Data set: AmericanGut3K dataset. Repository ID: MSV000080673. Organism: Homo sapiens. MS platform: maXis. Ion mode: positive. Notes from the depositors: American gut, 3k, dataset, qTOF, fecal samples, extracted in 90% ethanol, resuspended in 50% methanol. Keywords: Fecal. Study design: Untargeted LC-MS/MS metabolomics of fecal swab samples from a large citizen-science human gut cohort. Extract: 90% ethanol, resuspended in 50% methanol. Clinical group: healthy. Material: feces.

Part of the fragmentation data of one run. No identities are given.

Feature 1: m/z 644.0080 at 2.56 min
(644.010 100.0); (641.556 10.8); (641.315 18.2); (641.239 22.4); (641.006 24.2); (640.318 18.0); (579.160 8.5); (518.003 10.8); (481.257 10.4); (306.139 8.5)

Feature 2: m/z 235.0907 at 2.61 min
(235.092 100.0); (223.026 8.8); (205.094 18.4); (205.011 10.7); (204.071 12.4); (182.058 15.6); (179.000 10.1); (168.995 9.6); (147.038 9.4); (146.041 18.8)

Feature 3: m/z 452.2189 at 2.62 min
(452.218 100.0); (394.213 10.0); (393.209 68.1)

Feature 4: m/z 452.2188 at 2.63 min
(452.218 100.0); (395.214 3.7); (394.211 4.0); (393.210 59.5)

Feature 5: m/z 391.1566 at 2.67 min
(391.161 100.0); (389.178 17.7); (353.053 11.4); (350.189 10.4); (349.001 9.8); (319.132 66.5); (273.112 10.4); (270.975 10.4); (224.860 9.8); (195.905 9.8)

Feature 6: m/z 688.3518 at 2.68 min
(685.249 94.4); (526.279 81.7); (525.284 100.0); (481.251 38.0); (444.990 45.1); (413.986 46.5); (379.184 46.5); (369.858 40.9); (162.964 42.3); (107.084 36.6)

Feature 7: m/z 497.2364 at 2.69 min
(497.235 81.2); (495.241 100.0); (451.214 3.4)

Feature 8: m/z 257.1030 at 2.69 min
(257.103 100.0); (234.100 22.2); (204.073 19.8); (182.057 30.7); (179.000 28.9); (159.049 10.9); (158.971 10.9); (147.037 24.3); (139.034 9.1); (125.023 12.2)

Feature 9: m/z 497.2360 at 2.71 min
(497.236 66.3); (495.241 100.0)

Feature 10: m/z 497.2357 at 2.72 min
(497.237 17.7); (495.241 100.0); (438.242 2.4); (437.234 10.6)

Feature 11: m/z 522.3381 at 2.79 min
(522.337 5.2); (520.333 100.0); (505.313 5.4); (504.310 23.1); (503.306 99.7); (265.163 4.9); (221.138 8.6); (177.112 23.4); (133.086 53.4); (89.059 52.5)

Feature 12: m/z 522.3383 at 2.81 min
(522.341 4.2); (520.332 95.1); (505.313 6.8); (504.310 24.6); (503.306 100.0); (265.164 4.3); (221.138 7.0); (177.111 21.3); (133.086 46.3); (89.059 42.0)
